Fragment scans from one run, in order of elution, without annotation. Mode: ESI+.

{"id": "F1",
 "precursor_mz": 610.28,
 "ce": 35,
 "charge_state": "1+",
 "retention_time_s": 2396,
 "mass_to_charge": [195.18, 236.17, 365.24, 366.27, 368.12, 369.24, 397.28, 398.37, 436.22, 448.25, 449.26, 577.31, 578.41, 592.25],
 "int": [16, 7, 14, 5, 10, 4, 100, 36, 15, 94, 37, 24, 16, 5]}

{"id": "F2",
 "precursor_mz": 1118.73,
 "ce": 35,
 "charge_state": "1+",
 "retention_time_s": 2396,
 "mass_to_charge": [473.14, 517.20, 657.74, 762.76, 776.28, 834.71, 893.34, 1060.42, 1100.36],
 "int": [30, 20, 13, 82, 44, 46, 29, 100, 36]}

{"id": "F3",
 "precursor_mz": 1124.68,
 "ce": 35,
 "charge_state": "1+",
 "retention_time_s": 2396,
 "mass_to_charge": [863.55, 864.63, 994.60, 995.62, 1037.80, 1038.68, 1065.69, 1066.65, 1095.67, 1096.78, 1105.63, 1106.59],
 "int": [2, 2, 7, 7, 3, 4, 97, 100, 3, 4, 22, 26]}

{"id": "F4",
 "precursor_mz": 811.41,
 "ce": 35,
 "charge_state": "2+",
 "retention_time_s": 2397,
 "mass_to_charge": [666.12, 680.10, 681.01, 723.10, 736.60, 737.51, 788.20, 793.20, 794.05, 802.02, 1065.45, 1164.52, 1165.61, 1221.67],
 "int": [11, 53, 10, 8, 100, 18, 20, 6, 6, 6, 6, 16, 12, 6]}

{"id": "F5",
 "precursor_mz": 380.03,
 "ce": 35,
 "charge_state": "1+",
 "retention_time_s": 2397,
 "mass_to_charge": [311.92],
 "int": [100]}

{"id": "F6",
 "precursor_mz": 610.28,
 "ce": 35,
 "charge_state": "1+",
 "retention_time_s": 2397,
 "mass_to_charge": [195.09, 236.13, 365.21, 366.18, 368.19, 397.22, 398.27, 434.25, 436.19, 448.21, 449.29, 577.32, 578.33, 592.30],
 "int": [15, 7, 13, 4, 10, 98, 25, 4, 15, 100, 25, 24, 10, 4]}

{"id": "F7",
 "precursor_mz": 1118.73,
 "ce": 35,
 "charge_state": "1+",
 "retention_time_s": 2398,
 "mass_to_charge": [485.42, 503.53, 649.66, 666.33, 795.10, 797.12, 865.39, 988.56, 1008.27],
 "int": [16, 52, 9, 16, 63, 11, 16, 100, 35]}

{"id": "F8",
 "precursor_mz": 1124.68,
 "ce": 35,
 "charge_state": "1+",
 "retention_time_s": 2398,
 "mass_to_charge": [863.56, 898.49, 994.65, 995.70, 1037.68, 1038.65, 1065.70, 1066.63, 1095.65, 1096.71, 1105.68, 1106.66],
 "int": [3, 2, 8, 6, 3, 3, 100, 98, 4, 4, 24, 25]}

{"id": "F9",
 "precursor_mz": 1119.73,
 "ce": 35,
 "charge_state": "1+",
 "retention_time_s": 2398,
 "mass_to_charge": [466.33, 586.92, 595.82, 671.36, 763.21, 810.54, 935.25, 951.70, 985.68, 1008.46, 1034.77, 1075.85, 1091.64, 1102.29],
 "int": [26, 26, 15, 28, 18, 31, 26, 19, 19, 24, 26, 22, 100, 18]}

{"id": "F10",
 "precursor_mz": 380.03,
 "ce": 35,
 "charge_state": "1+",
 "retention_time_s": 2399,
 "mass_to_charge": [311.96],
 "int": [100]}

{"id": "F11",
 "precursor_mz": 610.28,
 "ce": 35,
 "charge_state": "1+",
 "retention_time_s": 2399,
 "mass_to_charge": [195.11, 236.13, 365.25, 366.35, 368.25, 397.21, 398.27, 436.17, 437.22, 448.18, 449.27, 577.24, 578.36, 592.28],
 "int": [14, 9, 11, 5, 11, 98, 25, 14, 3, 100, 23, 22, 9, 3]}

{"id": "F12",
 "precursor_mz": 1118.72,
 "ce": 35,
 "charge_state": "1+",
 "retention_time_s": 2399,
 "mass_to_charge": [594.49, 610.12, 747.92, 775.47, 997.77, 1027.57, 1031.92, 1086.10, 1100.44],
 "int": [57, 14, 57, 19, 62, 31, 32, 100, 44]}

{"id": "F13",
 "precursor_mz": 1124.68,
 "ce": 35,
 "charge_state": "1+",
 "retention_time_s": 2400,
 "mass_to_charge": [863.53, 994.60, 995.57, 1037.69, 1038.69, 1065.64, 1066.64, 1095.64, 1096.72, 1105.67, 1106.66],
 "int": [2, 7, 6, 3, 3, 100, 81, 3, 3, 23, 21]}

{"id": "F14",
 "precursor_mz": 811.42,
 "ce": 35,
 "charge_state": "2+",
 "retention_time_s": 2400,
 "mass_to_charge": [666.14, 680.15, 680.95, 722.66, 736.38, 736.98, 788.17, 793.22, 801.78, 1065.45, 1164.51, 1165.55, 1221.63, 1222.59],
 "int": [19, 76, 10, 18, 75, 100, 23, 13, 10, 8, 19, 20, 9, 9]}

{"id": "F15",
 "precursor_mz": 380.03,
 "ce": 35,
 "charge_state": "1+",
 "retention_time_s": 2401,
 "mass_to_charge": [311.94],
 "int": [100]}

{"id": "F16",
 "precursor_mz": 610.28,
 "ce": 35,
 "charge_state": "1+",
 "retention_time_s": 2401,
 "mass_to_charge": [195.08, 236.24, 365.25, 366.30, 368.23, 397.27, 398.31, 434.22, 436.04, 448.20, 449.21, 577.24, 578.30, 592.25],
 "int": [15, 8, 12, 5, 10, 97, 23, 3, 14, 100, 24, 21, 10, 3]}

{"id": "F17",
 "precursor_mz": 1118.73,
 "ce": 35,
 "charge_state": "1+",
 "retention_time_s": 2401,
 "mass_to_charge": [506.23, 616.78, 621.49, 767.89, 810.65, 874.77, 892.28, 907.83, 910.65, 1054.60, 1058.21, 1082.80, 1086.52, 1100.72],
 "int": [45, 51, 18, 15, 96, 100, 28, 60, 19, 25, 69, 30, 98, 51]}

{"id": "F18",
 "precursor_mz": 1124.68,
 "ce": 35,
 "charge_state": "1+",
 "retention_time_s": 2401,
 "mass_to_charge": [863.40, 864.43, 898.61, 994.56, 995.70, 1037.60, 1038.67, 1065.63, 1066.59, 1067.65, 1095.75, 1096.71, 1105.71, 1106.68],
 "int": [2, 2, 2, 8, 7, 3, 3, 96, 100, 2, 4, 4, 20, 26]}

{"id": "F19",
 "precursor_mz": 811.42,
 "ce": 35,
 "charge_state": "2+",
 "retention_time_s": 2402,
 "mass_to_charge": [665.83, 666.58, 680.12, 680.99, 722.39, 723.07, 736.63, 737.48, 788.21, 793.64, 1065.41, 1066.50, 1164.56, 1165.58],
 "int": [6, 10, 46, 12, 6, 12, 100, 24, 20, 6, 7, 5, 16, 12]}

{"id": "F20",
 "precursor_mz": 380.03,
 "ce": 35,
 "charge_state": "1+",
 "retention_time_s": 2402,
 "mass_to_charge": [311.93],
 "int": [100]}

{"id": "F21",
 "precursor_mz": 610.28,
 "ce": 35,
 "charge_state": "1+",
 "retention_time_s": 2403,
 "mass_to_charge": [195.16, 236.13, 365.22, 366.28, 368.17, 397.28, 398.30, 434.21, 436.16, 448.24, 449.21, 577.29, 578.29, 592.20],
 "int": [14, 6, 12, 5, 10, 100, 23, 3, 14, 98, 24, 22, 8, 3]}

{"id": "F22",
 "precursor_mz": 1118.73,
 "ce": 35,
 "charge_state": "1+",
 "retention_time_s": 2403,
 "mass_to_charge": [431.55, 450.42, 547.43, 648.14, 681.42, 880.69, 938.38, 962.43, 964.83, 1005.73, 1091.80],
 "int": [100, 20, 34, 57, 47, 30, 25, 14, 47, 28, 99]}

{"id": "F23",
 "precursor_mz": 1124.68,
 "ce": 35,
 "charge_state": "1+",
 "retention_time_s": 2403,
 "mass_to_charge": [863.52, 864.59, 994.59, 995.70, 1037.61, 1038.65, 1065.69, 1066.66, 1095.57, 1096.71, 1105.65, 1106.64],
 "int": [2, 2, 7, 7, 3, 4, 100, 96, 3, 3, 24, 23]}

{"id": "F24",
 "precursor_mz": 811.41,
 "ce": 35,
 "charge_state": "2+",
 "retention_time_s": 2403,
 "mass_to_charge": [666.12, 679.85, 680.54, 722.69, 736.59, 737.49, 787.85, 788.57, 793.63, 801.81, 1065.49, 1164.56, 1165.59, 1221.56],
 "int": [13, 26, 28, 10, 100, 18, 9, 11, 7, 7, 7, 15, 11, 6]}

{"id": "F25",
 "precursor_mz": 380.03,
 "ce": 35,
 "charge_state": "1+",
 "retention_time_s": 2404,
 "mass_to_charge": [311.96],
 "int": [100]}

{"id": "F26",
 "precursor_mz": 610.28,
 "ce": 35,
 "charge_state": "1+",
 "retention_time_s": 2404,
 "mass_to_charge": [195.18, 236.18, 365.26, 366.28, 368.26, 397.24, 398.28, 436.15, 437.18, 448.21, 449.17, 577.29, 578.29, 592.28],
 "int": [15, 7, 13, 6, 10, 100, 28, 12, 3, 97, 26, 24, 8, 4]}

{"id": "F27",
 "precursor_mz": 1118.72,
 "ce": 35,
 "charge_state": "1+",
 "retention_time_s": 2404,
 "mass_to_charge": [667.19, 668.15, 722.72, 956.42, 964.97, 967.02, 1020.71, 1091.40, 1100.84],
 "int": [30, 100, 58, 50, 31, 39, 32, 50, 24]}

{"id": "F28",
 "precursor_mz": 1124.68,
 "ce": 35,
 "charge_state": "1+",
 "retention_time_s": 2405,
 "mass_to_charge": [863.45, 864.47, 994.57, 995.53, 1038.67, 1065.65, 1066.63, 1095.73, 1096.74, 1105.66, 1106.63],
 "int": [2, 2, 5, 7, 3, 51, 100, 2, 4, 11, 25]}

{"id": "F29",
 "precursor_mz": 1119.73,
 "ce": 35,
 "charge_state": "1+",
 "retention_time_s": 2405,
 "mass_to_charge": [461.06, 649.56, 777.49, 841.57, 877.62, 943.24, 948.37, 957.43, 962.60, 1005.50, 1008.59, 1075.96, 1089.27, 1092.95],
 "int": [32, 77, 46, 29, 57, 34, 29, 25, 63, 86, 100, 57, 21, 74]}

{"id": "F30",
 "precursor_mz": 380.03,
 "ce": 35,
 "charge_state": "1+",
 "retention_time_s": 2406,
 "mass_to_charge": [311.97],
 "int": [100]}

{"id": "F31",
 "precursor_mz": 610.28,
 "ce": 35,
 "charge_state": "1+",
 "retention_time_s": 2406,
 "mass_to_charge": [195.16, 236.28, 365.27, 366.26, 368.29, 397.28, 398.31, 436.11, 437.24, 448.20, 449.22, 577.28, 578.26, 592.27],
 "int": [14, 7, 12, 4, 10, 100, 24, 13, 3, 97, 23, 22, 9, 4]}

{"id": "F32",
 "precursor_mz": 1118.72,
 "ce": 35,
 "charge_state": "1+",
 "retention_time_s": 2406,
 "mass_to_charge": [546.19, 602.58, 628.34, 725.82, 729.01, 814.26, 1014.60, 1045.61, 1100.65],
 "int": [52, 85, 35, 20, 96, 100, 52, 79, 13]}

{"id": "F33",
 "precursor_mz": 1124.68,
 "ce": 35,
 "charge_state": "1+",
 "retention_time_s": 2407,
 "mass_to_charge": [863.44, 994.67, 995.71, 1037.71, 1038.68, 1065.65, 1066.63, 1096.67, 1105.64, 1106.62],
 "int": [3, 5, 7, 2, 4, 57, 100, 4, 13, 24]}

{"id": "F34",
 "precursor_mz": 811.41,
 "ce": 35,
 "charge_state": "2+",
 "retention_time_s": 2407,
 "mass_to_charge": [666.03, 680.16, 680.93, 722.36, 723.14, 736.67, 737.48, 788.16, 793.66, 801.84, 1164.51, 1165.55, 1221.58, 1222.66],
 "int": [14, 56, 11, 6, 9, 100, 25, 16, 10, 5, 13, 13, 6, 5]}

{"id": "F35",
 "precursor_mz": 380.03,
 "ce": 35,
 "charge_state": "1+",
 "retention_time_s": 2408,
 "mass_to_charge": [311.93],
 "int": [100]}

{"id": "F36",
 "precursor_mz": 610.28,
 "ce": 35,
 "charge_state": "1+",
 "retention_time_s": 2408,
 "mass_to_charge": [195.08, 236.16, 365.23, 366.24, 368.22, 397.27, 398.22, 434.21, 436.09, 448.24, 449.24, 577.28, 578.30, 592.26],
 "int": [14, 7, 13, 4, 11, 100, 26, 3, 16, 94, 23, 25, 9, 3]}

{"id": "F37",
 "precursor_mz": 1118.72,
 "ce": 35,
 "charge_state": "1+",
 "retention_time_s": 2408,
 "mass_to_charge": [583.40, 665.66, 680.19, 798.58, 809.38, 912.77, 956.32, 1004.61, 1008.73, 1086.63, 1091.38, 1100.65],
 "int": [11, 42, 14, 28, 41, 17, 76, 15, 31, 100, 70, 32]}

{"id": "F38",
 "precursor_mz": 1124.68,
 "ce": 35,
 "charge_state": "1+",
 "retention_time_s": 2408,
 "mass_to_charge": [994.61, 995.59, 1038.61, 1065.67, 1066.65, 1096.66, 1105.72, 1106.66],
 "int": [3, 6, 5, 38, 100, 4, 9, 22]}

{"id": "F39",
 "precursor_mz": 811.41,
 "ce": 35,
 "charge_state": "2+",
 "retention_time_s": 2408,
 "mass_to_charge": [666.12, 680.12, 680.97, 722.72, 736.59, 737.50, 787.80, 788.56, 793.15, 1065.48, 1066.54, 1164.54, 1165.53, 1221.64],
 "int": [12, 47, 9, 12, 100, 21, 10, 13, 6, 8, 5, 15, 13, 6]}

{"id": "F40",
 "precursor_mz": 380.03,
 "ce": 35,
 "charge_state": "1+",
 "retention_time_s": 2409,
 "mass_to_charge": [311.92],
 "int": [100]}

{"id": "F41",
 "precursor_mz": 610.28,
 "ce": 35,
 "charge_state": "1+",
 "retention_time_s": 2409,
 "mass_to_charge": [195.13, 236.17, 365.23, 366.21, 368.14, 397.22, 398.25, 434.21, 436.08, 437.25, 448.18, 449.22, 577.29, 578.26],
 "int": [15, 6, 10, 5, 10, 100, 27, 4, 13, 4, 100, 22, 23, 10]}

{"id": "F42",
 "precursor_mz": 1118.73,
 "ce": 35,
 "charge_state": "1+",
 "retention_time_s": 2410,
 "mass_to_charge": [631.31, 648.57, 655.13, 794.17, 815.83, 827.44, 876.47, 877.46, 938.37, 941.49, 956.47, 1053.43, 1074.44, 1091.69],
 "int": [15, 13, 36, 48, 42, 28, 100, 47, 19, 13, 17, 46, 46, 42]}

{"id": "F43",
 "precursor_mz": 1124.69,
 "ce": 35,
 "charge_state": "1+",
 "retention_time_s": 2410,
 "mass_to_charge": [863.53, 994.56, 995.64, 1037.59, 1038.61, 1065.68, 1066.65, 1095.60, 1096.61, 1105.64, 1106.63],
 "int": [2, 6, 7, 3, 4, 82, 100, 4, 4, 19, 26]}

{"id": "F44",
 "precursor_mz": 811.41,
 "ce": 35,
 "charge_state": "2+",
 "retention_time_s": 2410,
 "mass_to_charge": [666.18, 680.16, 680.90, 722.74, 727.93, 736.62, 737.48, 788.20, 793.70, 1065.41, 1164.53, 1165.61, 1221.58, 1222.54],
 "int": [11, 55, 9, 13, 6, 100, 20, 18, 7, 7, 14, 12, 6, 6]}

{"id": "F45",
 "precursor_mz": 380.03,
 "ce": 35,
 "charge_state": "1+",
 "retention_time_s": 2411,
 "mass_to_charge": [311.95],
 "int": [100]}

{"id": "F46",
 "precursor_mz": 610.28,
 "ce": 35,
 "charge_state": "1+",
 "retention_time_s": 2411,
 "mass_to_charge": [195.11, 224.17, 236.21, 365.28, 366.27, 368.18, 397.26, 398.29, 436.19, 448.20, 449.28, 577.29, 578.28, 592.23],
 "int": [14, 3, 9, 13, 5, 12, 94, 28, 11, 100, 26, 22, 11, 5]}

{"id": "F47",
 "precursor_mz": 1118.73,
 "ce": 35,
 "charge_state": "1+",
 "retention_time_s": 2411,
 "mass_to_charge": [446.30, 476.67, 486.19, 524.48, 795.59, 827.63, 925.04, 956.60, 989.23, 1034.82, 1047.87, 1075.68, 1100.85],
 "int": [27, 27, 29, 19, 47, 38, 38, 95, 100, 86, 26, 21, 25]}

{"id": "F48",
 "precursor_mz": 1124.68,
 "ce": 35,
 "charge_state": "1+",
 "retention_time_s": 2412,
 "mass_to_charge": [864.64, 994.54, 995.64, 1037.79, 1038.69, 1065.66, 1066.63, 1096.74, 1105.70, 1106.65],
 "int": [2, 6, 7, 2, 3, 61, 100, 4, 14, 24]}

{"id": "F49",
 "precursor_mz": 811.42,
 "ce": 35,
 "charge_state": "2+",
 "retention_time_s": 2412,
 "mass_to_charge": [666.07, 680.06, 680.89, 723.04, 736.61, 737.43, 788.11, 793.66, 801.77, 994.48, 1065.47, 1164.59, 1165.64, 1221.64],
 "int": [10, 39, 10, 7, 100, 18, 18, 6, 8, 4, 7, 15, 11, 7]}

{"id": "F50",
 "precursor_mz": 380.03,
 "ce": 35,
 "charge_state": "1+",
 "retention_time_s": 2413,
 "mass_to_charge": [311.90],
 "int": [100]}

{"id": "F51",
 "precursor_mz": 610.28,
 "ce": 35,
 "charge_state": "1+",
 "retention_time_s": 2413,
 "mass_to_charge": [195.21, 236.23, 365.25, 366.24, 368.24, 397.19, 398.23, 436.13, 437.24, 448.25, 449.23, 577.31, 578.38, 592.25],
 "int": [16, 7, 13, 5, 13, 98, 24, 15, 3, 100, 25, 22, 10, 4]}

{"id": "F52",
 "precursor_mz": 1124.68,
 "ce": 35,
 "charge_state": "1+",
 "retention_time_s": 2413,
 "mass_to_charge": [863.58, 898.57, 994.53, 995.64, 1037.66, 1038.68, 1065.68, 1066.64, 1095.69, 1096.74, 1105.69, 1106.66],
 "int": [2, 2, 7, 6, 3, 3, 100, 88, 3, 3, 23, 22]}

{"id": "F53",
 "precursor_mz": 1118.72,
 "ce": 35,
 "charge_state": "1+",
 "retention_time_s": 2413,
 "mass_to_charge": [510.57, 562.33, 600.43, 627.67, 667.33, 818.22, 827.24, 938.39, 966.00, 1006.74, 1089.61, 1091.63],
 "int": [65, 46, 24, 19, 100, 49, 25, 34, 19, 29, 78, 57]}

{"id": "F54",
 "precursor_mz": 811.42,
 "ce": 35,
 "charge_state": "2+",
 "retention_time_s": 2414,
 "mass_to_charge": [666.10, 680.14, 681.01, 722.69, 736.63, 737.46, 788.14, 788.96, 793.62, 1065.51, 1066.49, 1164.56, 1165.49, 1221.60],
 "int": [13, 55, 13, 12, 100, 20, 23, 6, 10, 8, 6, 16, 13, 8]}

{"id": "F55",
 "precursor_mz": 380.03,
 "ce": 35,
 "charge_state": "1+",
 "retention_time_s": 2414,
 "mass_to_charge": [311.94],
 "int": [100]}

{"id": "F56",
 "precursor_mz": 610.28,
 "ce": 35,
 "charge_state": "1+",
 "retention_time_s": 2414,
 "mass_to_charge": [195.20, 236.20, 365.29, 366.26, 368.24, 369.27, 397.24, 398.24, 434.26, 436.10, 448.19, 449.21, 577.31, 578.29],
 "int": [15, 8, 10, 3, 10, 3, 92, 29, 3, 15, 100, 29, 22, 10]}

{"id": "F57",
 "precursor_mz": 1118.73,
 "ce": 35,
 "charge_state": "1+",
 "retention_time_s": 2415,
 "mass_to_charge": [566.35, 599.60, 668.65, 725.10, 852.34, 862.71, 875.85, 1008.61, 1012.47, 1060.74, 1092.16, 1096.95],
 "int": [39, 42, 30, 40, 65, 38, 56, 44, 36, 70, 100, 30]}

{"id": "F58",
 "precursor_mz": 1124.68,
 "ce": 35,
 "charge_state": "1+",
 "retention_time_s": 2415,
 "mass_to_charge": [863.44, 994.79, 995.62, 1037.63, 1038.64, 1065.71, 1066.64, 1067.72, 1095.66, 1096.68, 1105.66, 1106.59],
 "int": [2, 5, 6, 3, 4, 67, 100, 2, 2, 3, 14, 26]}

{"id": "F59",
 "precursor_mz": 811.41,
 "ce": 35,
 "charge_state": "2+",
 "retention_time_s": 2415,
 "mass_to_charge": [666.08, 679.81, 680.54, 722.67, 736.61, 737.51, 787.83, 788.52, 793.23, 801.75, 1065.57, 1164.55, 1165.58, 1222.58],
 "int": [12, 24, 32, 16, 100, 18, 8, 13, 6, 6, 6, 16, 10, 7]}

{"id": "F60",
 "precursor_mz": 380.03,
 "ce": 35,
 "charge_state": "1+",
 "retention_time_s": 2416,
 "mass_to_charge": [311.95],
 "int": [100]}

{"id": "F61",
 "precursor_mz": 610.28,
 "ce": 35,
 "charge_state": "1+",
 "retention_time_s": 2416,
 "mass_to_charge": [195.17, 236.22, 365.25, 366.31, 368.18, 397.23, 398.22, 436.19, 437.18, 448.24, 449.23, 577.30, 578.29, 592.24],
 "int": [16, 7, 11, 4, 12, 100, 26, 15, 3, 96, 23, 26, 9, 3]}

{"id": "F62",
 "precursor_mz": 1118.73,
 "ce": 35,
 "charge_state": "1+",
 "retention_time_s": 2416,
 "mass_to_charge": [668.68, 795.46, 812.34, 851.76, 858.55, 987.29, 1029.70, 1034.54, 1074.42, 1090.71, 1100.46],
 "int": [22, 47, 100, 18, 25, 26, 31, 77, 46, 40, 15]}

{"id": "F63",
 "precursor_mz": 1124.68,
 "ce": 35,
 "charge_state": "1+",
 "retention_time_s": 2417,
 "mass_to_charge": [898.59, 994.59, 995.72, 1037.74, 1038.60, 1065.67, 1066.64, 1095.66, 1096.73, 1105.64, 1106.61],
 "int": [2, 8, 7, 4, 3, 100, 96, 3, 4, 21, 25]}

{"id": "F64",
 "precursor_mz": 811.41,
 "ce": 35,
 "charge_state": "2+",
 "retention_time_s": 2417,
 "mass_to_charge": [666.12, 679.88, 680.51, 722.78, 736.63, 737.47, 788.20, 793.21, 801.69, 1065.52, 1164.55, 1165.58, 1221.50, 1222.56],
 "int": [12, 23, 35, 12, 100, 23, 18, 9, 6, 7, 17, 12, 6, 6]}

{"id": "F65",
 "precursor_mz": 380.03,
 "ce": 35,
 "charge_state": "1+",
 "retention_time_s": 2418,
 "mass_to_charge": [311.93],
 "int": [100]}

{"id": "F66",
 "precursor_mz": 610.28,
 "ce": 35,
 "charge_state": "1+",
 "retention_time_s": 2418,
 "mass_to_charge": [195.09, 236.20, 365.24, 366.23, 368.25, 369.23, 397.28, 398.28, 436.13, 448.27, 449.25, 577.30, 578.36, 592.38],
 "int": [17, 8, 12, 4, 9, 3, 100, 29, 13, 95, 26, 22, 10, 3]}

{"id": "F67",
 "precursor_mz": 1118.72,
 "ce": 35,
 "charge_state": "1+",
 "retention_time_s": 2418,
 "mass_to_charge": [671.45, 827.22, 831.39, 877.54, 901.69, 912.11, 1008.97, 1062.10, 1075.57, 1100.67],
 "int": [34, 33, 53, 45, 81, 56, 12, 100, 47, 45]}

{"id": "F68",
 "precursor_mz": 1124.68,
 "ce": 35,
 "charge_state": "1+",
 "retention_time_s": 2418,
 "mass_to_charge": [863.51, 994.63, 995.58, 1037.57, 1038.67, 1065.69, 1066.65, 1095.73, 1096.77, 1105.66, 1106.64],
 "int": [2, 6, 7, 2, 5, 70, 100, 3, 3, 15, 26]}

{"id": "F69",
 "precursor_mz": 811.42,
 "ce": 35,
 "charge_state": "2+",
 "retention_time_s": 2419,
 "mass_to_charge": [666.59, 679.84, 680.50, 722.79, 727.97, 736.37, 737.06, 788.20, 788.95, 793.20, 1065.54, 1164.59, 1165.51, 1221.66],
 "int": [12, 28, 42, 15, 9, 54, 100, 26, 10, 10, 9, 14, 18, 8]}

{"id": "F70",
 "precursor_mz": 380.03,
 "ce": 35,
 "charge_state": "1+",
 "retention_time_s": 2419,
 "mass_to_charge": [311.94],
 "int": [100]}

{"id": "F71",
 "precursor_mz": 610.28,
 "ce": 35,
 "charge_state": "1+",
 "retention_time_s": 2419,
 "mass_to_charge": [174.21, 195.19, 236.13, 365.21, 366.19, 368.20, 397.27, 398.24, 436.13, 448.26, 449.28, 577.30, 578.42, 592.29],
 "int": [3, 15, 9, 11, 5, 11, 100, 24, 15, 99, 23, 25, 9, 3]}

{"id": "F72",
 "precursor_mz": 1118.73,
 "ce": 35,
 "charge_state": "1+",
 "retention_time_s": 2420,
 "mass_to_charge": [667.69, 680.67, 743.62, 827.02, 862.36, 984.92, 986.43, 1006.44, 1075.93, 1089.66, 1091.80, 1100.58],
 "int": [46, 42, 45, 91, 33, 33, 18, 79, 66, 21, 100, 45]}

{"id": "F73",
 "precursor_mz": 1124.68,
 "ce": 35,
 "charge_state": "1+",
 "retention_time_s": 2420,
 "mass_to_charge": [863.67, 994.60, 995.63, 1037.72, 1038.64, 1065.67, 1066.64, 1095.61, 1096.62, 1105.68, 1106.62],
 "int": [2, 8, 6, 4, 4, 100, 85, 4, 3, 25, 21]}

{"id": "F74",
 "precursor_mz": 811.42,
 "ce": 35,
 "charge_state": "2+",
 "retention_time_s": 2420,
 "mass_to_charge": [665.84, 666.59, 680.10, 681.06, 722.92, 736.58, 737.45, 788.18, 801.70, 1065.50, 1164.56, 1165.58, 1221.51, 1222.57],
 "int": [7, 7, 45, 8, 12, 100, 18, 18, 6, 6, 17, 12, 6, 6]}

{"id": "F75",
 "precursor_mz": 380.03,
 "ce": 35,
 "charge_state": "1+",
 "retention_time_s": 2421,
 "mass_to_charge": [311.91],
 "int": [100]}

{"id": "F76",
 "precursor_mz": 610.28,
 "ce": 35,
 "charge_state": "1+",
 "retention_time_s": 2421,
 "mass_to_charge": [195.11, 236.21, 365.25, 366.26, 368.20, 397.30, 398.28, 434.19, 436.17, 448.20, 449.19, 577.27, 578.35, 592.22],
 "int": [14, 7, 11, 4, 11, 100, 21, 3, 12, 98, 22, 21, 7, 3]}

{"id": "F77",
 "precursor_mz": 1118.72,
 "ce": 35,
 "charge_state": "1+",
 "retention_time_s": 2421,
 "mass_to_charge": [334.95, 413.23, 595.47, 665.44, 724.53, 819.58, 827.22, 926.39, 938.46, 956.07, 1089.58, 1090.70, 1091.80, 1100.27],
 "int": [16, 13, 53, 37, 13, 56, 18, 24, 100, 36, 39, 39, 43, 17]}

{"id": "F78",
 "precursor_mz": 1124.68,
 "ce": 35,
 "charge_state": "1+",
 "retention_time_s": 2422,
 "mass_to_charge": [994.53, 995.57, 1037.68, 1038.64, 1065.65, 1066.64, 1095.64, 1096.75, 1105.69, 1106.65],
 "int": [6, 7, 3, 3, 80, 100, 3, 3, 18, 26]}

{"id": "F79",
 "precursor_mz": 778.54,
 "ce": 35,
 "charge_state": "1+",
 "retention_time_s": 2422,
 "mass_to_charge": [347.90, 500.42, 505.01, 518.35, 547.95, 553.35, 559.37, 563.23, 643.58, 662.48, 665.65, 703.32, 708.87, 760.62],
 "int": [17, 100, 17, 73, 33, 36, 35, 15, 14, 15, 24, 24, 21, 79]}

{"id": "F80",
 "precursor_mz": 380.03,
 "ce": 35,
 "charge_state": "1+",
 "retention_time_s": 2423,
 "mass_to_charge": [311.92],
 "int": [100]}

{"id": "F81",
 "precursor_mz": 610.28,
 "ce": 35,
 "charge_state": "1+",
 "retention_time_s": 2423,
 "mass_to_charge": [195.09, 236.19, 365.25, 366.31, 368.20, 397.24, 398.26, 434.30, 436.17, 448.20, 449.19, 577.27, 578.29, 592.24],
 "int": [15, 7, 10, 5, 12, 99, 25, 4, 14, 100, 24, 21, 9, 3]}

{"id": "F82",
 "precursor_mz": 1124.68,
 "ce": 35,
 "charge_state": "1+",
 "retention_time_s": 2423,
 "mass_to_charge": [994.59, 995.71, 1037.78, 1038.63, 1065.66, 1066.65, 1095.81, 1096.67, 1105.71, 1106.69],
 "int": [4, 6, 2, 4, 55, 100, 2, 4, 13, 25]}

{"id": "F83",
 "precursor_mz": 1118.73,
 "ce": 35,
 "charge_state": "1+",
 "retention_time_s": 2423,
 "mass_to_charge": [607.89, 669.34, 706.57, 830.10, 881.41, 887.33, 956.39, 971.15, 1008.80, 1046.41, 1092.09],
 "int": [25, 25, 10, 100, 20, 19, 69, 36, 47, 19, 47]}

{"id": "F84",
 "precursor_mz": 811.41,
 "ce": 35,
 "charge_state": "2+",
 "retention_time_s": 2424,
 "mass_to_charge": [666.44, 679.79, 680.49, 722.61, 728.17, 736.59, 737.51, 788.07, 788.80, 793.57, 1065.47, 1164.56, 1165.56, 1221.62],
 "int": [10, 27, 33, 9, 7, 100, 19, 18, 5, 7, 6, 14, 10, 7]}

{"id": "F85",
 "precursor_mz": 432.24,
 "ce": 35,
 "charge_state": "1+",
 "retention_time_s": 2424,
 "mass_to_charge": [414.45, 415.09],
 "int": [17, 100]}

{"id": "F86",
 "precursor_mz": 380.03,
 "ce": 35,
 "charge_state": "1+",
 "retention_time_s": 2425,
 "mass_to_charge": [311.94],
 "int": [100]}

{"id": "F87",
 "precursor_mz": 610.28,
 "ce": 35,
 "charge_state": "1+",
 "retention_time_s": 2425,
 "mass_to_charge": [195.14, 236.20, 365.20, 366.30, 368.20, 397.20, 398.22, 436.20, 437.26, 448.24, 449.22, 577.31, 578.39, 592.21],
 "int": [17, 7, 12, 5, 13, 96, 39, 15, 4, 100, 33, 25, 11, 4]}

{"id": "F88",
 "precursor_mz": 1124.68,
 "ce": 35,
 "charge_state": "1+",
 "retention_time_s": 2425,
 "mass_to_charge": [994.63, 995.61, 1037.68, 1038.60, 1065.66, 1066.61, 1095.70, 1096.72, 1105.69, 1106.66],
 "int": [7, 6, 3, 3, 82, 100, 3, 3, 19, 25]}

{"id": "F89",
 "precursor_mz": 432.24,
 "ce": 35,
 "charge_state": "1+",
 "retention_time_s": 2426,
 "mass_to_charge": [415.07],
 "int": [100]}

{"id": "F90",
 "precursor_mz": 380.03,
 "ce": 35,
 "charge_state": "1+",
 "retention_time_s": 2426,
 "mass_to_charge": [311.95],
 "int": [100]}

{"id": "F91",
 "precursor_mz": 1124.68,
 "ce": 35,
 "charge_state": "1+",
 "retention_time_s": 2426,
 "mass_to_charge": [994.54, 995.67, 1037.79, 1038.69, 1065.65, 1066.61, 1095.65, 1096.63, 1105.79, 1106.69],
 "int": [5, 6, 2, 3, 64, 100, 3, 4, 17, 23]}

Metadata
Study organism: Brassica oleracea var. capitata
Instrument: LTQ-FT (Thermo Fisher Scientific)
Sample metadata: treatment: 0t compost; cultivar: YR Seisyun; organism: Brassica oleracea var. capitata; tissue: leaf
Dataset: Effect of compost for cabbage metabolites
